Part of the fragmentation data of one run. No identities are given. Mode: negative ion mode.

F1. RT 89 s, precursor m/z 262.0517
80.9662 (100%) 124.0044 (28%)
79.9602 (20%) 121.9907 (20%)
61.9880 (12%) 94.9836 (8%)
106.9790 (8%) 110.0605 (8%)
112.0256 (8%) 149.0362 (8%)
59.0161 (4%) 82.9572 (4%)
94.0273 (4%) 111.0164 (4%)

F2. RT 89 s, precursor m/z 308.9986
122.9737 (100%) 136.0074 (82%)
163.0160 (34%) 94.9808 (11%)
79.9565 (9%) 80.9662 (9%)
181.1230 (9%) 225.1504 (9%)
96.9591 (6%) 179.1031 (6%)
41.0032 (4%) 59.0161 (4%)
61.9869 (4%) 106.9804 (4%)

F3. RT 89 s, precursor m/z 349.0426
136.0058 (100%) 163.0160 (53%)
122.9737 (23%) 80.9636 (11%)
124.0075 (10%) 59.0129 (6%)
79.9602 (6%) 83.0494 (6%)
95.0521 (6%) 41.0059 (4%)
43.0187 (4%) 85.0307 (4%)
111.0757 (4%) 113.1021 (4%)

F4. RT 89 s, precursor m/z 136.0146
79.9590 (100%) 80.9662 (50%)

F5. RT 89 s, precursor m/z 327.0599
136.0058 (100%) 163.0178 (53%)
80.9636 (7%) 111.0179 (2%)
122.9783 (2%) 140.9935 (2%)
79.9615 (1%) 124.0091 (1%)

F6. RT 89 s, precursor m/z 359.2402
136.0107 (100%) 163.0142 (47%)
122.9768 (38%) 79.9552 (28%)
124.0091 (28%) 59.0150 (19%)
80.9687 (19%) 111.0164 (19%)
195.0041 (19%) 81.9568 (9%)
96.9563 (9%) 126.8973 (9%)
140.9902 (9%) 153.0917 (9%)

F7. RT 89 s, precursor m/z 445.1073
281.0633 (100%) 163.0214 (47%)
111.0179 (22%) 122.9783 (17%)
136.0123 (17%) 124.0122 (11%)
135.0454 (11%) 140.9885 (11%)
197.9825 (11%) 226.0284 (11%)
363.1983 (11%) 400.1271 (11%)
59.0161 (6%) 79.9615 (6%)

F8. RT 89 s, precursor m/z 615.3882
163.0196 (100%) 136.0058 (24%)
281.0633 (10%) 299.0935 (6%)
311.1630 (6%) 555.2357 (6%)
80.9156 (3%) 122.9799 (3%)
124.0075 (3%) 512.1759 (3%)
571.2340 (3%) 577.2113 (3%)
579.2017 (3%) 597.2036 (3%)

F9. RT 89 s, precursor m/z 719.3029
163.0160 (100%) 555.2258 (39%)
136.0074 (21%) 607.2009 (20%)
111.0194 (6%) 122.9737 (6%)
266.0474 (6%) 509.1844 (6%)
533.2549 (6%) 701.2390 (6%)
531.1800 (3%) 550.2138 (3%)
563.2148 (3%) 657.2646 (3%)

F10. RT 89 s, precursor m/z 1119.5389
585.2204 (100%) 509.2002 (4%)
553.1945 (4%) 607.1732 (4%)
163.0160 (2%) 510.1742 (2%)
531.1638 (2%) 533.2516 (2%)
541.2286 (2%) 547.2215 (2%)
583.3962 (2%) 584.8941 (2%)
585.5366 (2%) 586.2305 (2%)

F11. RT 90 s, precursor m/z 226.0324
79.9565 (100%) 124.0075 (36%)
106.9804 (31%) 80.9636 (23%)
178.0159 (22%) 114.0576 (5%)
46.9963 (4%) 94.9795 (2%)
118.0343 (2%) 70.0314 (2%)
112.0405 (2%) 122.9721 (2%)
41.9999 (1%) 59.0161 (1%)

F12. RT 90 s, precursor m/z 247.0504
122.9737 (100%) 79.9565 (80%)
80.9649 (50%) 94.9808 (28%)
124.0059 (14%) 136.0074 (14%)
106.9804 (10%) 226.0179 (10%)
59.0118 (7%) 64.9683 (7%)
82.9598 (7%) 87.0420 (7%)
94.0300 (7%) 96.9591 (7%)

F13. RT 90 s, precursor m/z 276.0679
124.0075 (100%) 79.9565 (40%)
61.9891 (22%) 110.0236 (22%)
80.9662 (17%) 106.9790 (13%)
168.0640 (13%) 42.0017 (9%)
59.0129 (9%) 92.0604 (9%)
136.0107 (9%) 137.0139 (9%)
150.0571 (9%) 164.0223 (9%)

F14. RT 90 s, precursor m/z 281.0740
124.0075 (100%) 41.9990 (58%)
79.9565 (48%) 106.9790 (10%)
80.9636 (8%) 217.0970 (6%)
61.9869 (5%) 111.0194 (3%)
130.0624 (3%) 93.9769 (1%)
116.9300 (1%) 173.0781 (1%)

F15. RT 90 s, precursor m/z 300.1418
46.9963 (100%) 58.0303 (70%)
124.0059 (60%) 80.9687 (33%)
281.0703 (33%) 79.9565 (25%)
138.9668 (25%) 153.9780 (25%)
252.1238 (25%) 41.9981 (16%)
57.0326 (16%) 83.0481 (16%)
99.0095 (16%) 111.0224 (16%)

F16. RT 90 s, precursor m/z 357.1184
79.9539 (100%) 59.0129 (52%)
124.0075 (52%) 122.9768 (42%)
96.9577 (31%) 193.1189 (31%)
243.0318 (31%) 295.1958 (31%)
335.2175 (31%) 61.9880 (21%)
111.0179 (21%) 126.9068 (21%)
136.0041 (21%) 199.1330 (21%)

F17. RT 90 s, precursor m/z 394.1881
122.9752 (100%) 163.0178 (49%)
136.0090 (39%) 79.9577 (29%)
108.0135 (29%) 258.1846 (29%)
61.9902 (19%) 64.9740 (19%)
92.0577 (19%) 106.9819 (19%)
124.0091 (19%) 137.0073 (19%)
149.0980 (19%) 230.0222 (19%)

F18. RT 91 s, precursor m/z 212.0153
79.9602 (100%) 124.0106 (83%)
80.9662 (26%) 122.9783 (21%)
94.9822 (15%) 106.9862 (10%)
136.0123 (10%) 63.9652 (5%)
64.9683 (5%) 93.9700 (5%)
96.9646 (5%) 102.0629 (5%)
104.0215 (5%) 111.0268 (5%)

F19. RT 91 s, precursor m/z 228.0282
79.9565 (100%) 148.0377 (64%)
80.9636 (25%) 106.9804 (25%)
81.9491 (20%) 124.0075 (20%)
180.0183 (20%) 82.9636 (15%)
126.0029 (15%) 59.0172 (10%)
99.0207 (10%) 108.9781 (10%)
120.0398 (10%) 122.9752 (10%)

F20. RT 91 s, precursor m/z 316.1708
41.9981 (100%) 58.0335 (69%)
122.9752 (66%) 91.0559 (57%)
79.9552 (45%) 244.1702 (45%)
80.9674 (34%) 256.2328 (34%)
59.0204 (23%) 111.9393 (23%)
119.0534 (23%) 124.0153 (23%)
149.0071 (23%) 150.0209 (23%)

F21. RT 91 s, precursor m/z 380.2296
124.0075 (100%) 79.9565 (76%)
122.9752 (72%) 80.9674 (20%)
181.1268 (20%) 106.9819 (13%)
152.0017 (13%) 196.1400 (13%)
211.1317 (13%) 223.1348 (13%)
224.1310 (13%) 353.1558 (13%)
84.0088 (7%) 96.9633 (7%)

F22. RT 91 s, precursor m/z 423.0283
255.2350 (100%) 124.0044 (19%)
380.2011 (19%) 122.9737 (15%)
167.0145 (11%) 61.9869 (8%)
79.9565 (8%) 136.0107 (8%)
163.0214 (8%) 165.0913 (8%)
185.0152 (8%) 237.0055 (8%)
244.0274 (8%) 267.1970 (8%)

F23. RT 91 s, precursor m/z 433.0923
255.2305 (100%) 80.9662 (67%)
98.9522 (67%) 122.9752 (67%)
124.0059 (67%) 160.0422 (67%)
59.0118 (33%) 61.9891 (33%)
78.9144 (33%) 79.9602 (33%)
111.0179 (33%) 153.9815 (33%)
163.0034 (33%) 166.0226 (33%)

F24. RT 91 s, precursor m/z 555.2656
483.2138 (100%) 460.2204 (95%)
122.9752 (85%) 511.2540 (68%)
537.2278 (68%) 330.2471 (51%)
461.2429 (51%) 163.0232 (34%)
481.1863 (34%) 515.2049 (34%)
111.0164 (17%) 135.9943 (17%)
156.9955 (17%) 241.0008 (17%)

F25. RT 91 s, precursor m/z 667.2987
555.2291 (100%) 111.0194 (27%)
122.9752 (4%) 163.0214 (4%)
226.0242 (4%) 460.2415 (4%)
483.2107 (4%) 558.6151 (4%)
607.1836 (4%) 265.1290 (2%)
333.1880 (2%) 386.9856 (2%)
439.2971 (2%) 461.2339 (2%)

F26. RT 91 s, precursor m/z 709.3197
175.0174 (100%) 555.2423 (56%)
533.2484 (41%) 489.2564 (13%)
122.9783 (6%) 266.0611 (6%)
335.0503 (6%) 353.2245 (6%)
460.2143 (6%) 608.2125 (6%)
631.3121 (6%) 667.0609 (6%)
667.4058 (6%) 80.9636 (5%)

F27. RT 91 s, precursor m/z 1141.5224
607.1940 (100%) 533.2484 (40%)
555.2423 (40%) 550.2369 (20%)
585.2034 (20%) 709.1691 (20%)
709.4686 (20%) 140.9852 (17%)
334.1352 (17%) 372.3477 (17%)
526.8392 (17%) 530.3091 (17%)
531.1735 (17%) 535.2818 (17%)

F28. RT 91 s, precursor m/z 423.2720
255.2329 (100%) 311.1707 (27%)
122.9722 (20%) 124.0044 (20%)
163.0161 (20%) 167.0146 (14%)
169.0914 (14%) 185.0230 (14%)
295.1936 (14%) 73.0420 (7%)
135.0341 (7%) 136.0091 (7%)
151.0711 (7%) 152.0382 (7%)

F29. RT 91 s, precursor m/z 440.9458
360.9657 (100%) 255.2374 (26%)
122.9753 (17%) 124.0091 (17%)
59.0183 (9%) 79.9528 (9%)
80.9650 (9%) 111.0254 (9%)
119.9598 (9%) 163.0197 (9%)
226.0075 (9%) 285.0117 (9%)
316.9459 (9%) 321.0950 (9%)

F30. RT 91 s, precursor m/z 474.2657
281.2426 (100%) 108.9767 (67%)
124.0060 (67%) 163.0215 (67%)
192.0113 (67%) 61.9903 (33%)
79.9565 (33%) 94.9823 (33%)
96.9564 (33%) 111.0224 (33%)
119.9798 (33%) 121.9939 (33%)
122.9753 (33%) 135.9813 (33%)

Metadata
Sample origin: Haliotis discus hannai
MS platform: ABI Sciex 5600 TripleTOF
Study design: Juvenile Pacific abalone were acclimated at 10 °C or 30 °C for 62 days, then exposed to acute 31 °C heat stress. Hepatopancreas metabolomes were compared before and after heat exposure to study metabolic adaptation to heat.
Sample: material: hepatopancreas; treatment: 31 °C acute heat for 3 hours; acclimation: 30 °C for 62 days; method: negative ion mode, HILIC; chromatography: HILIC; Acquity UPLC BEH Amide (100 x 2.1mm, 1.7µm)
Study: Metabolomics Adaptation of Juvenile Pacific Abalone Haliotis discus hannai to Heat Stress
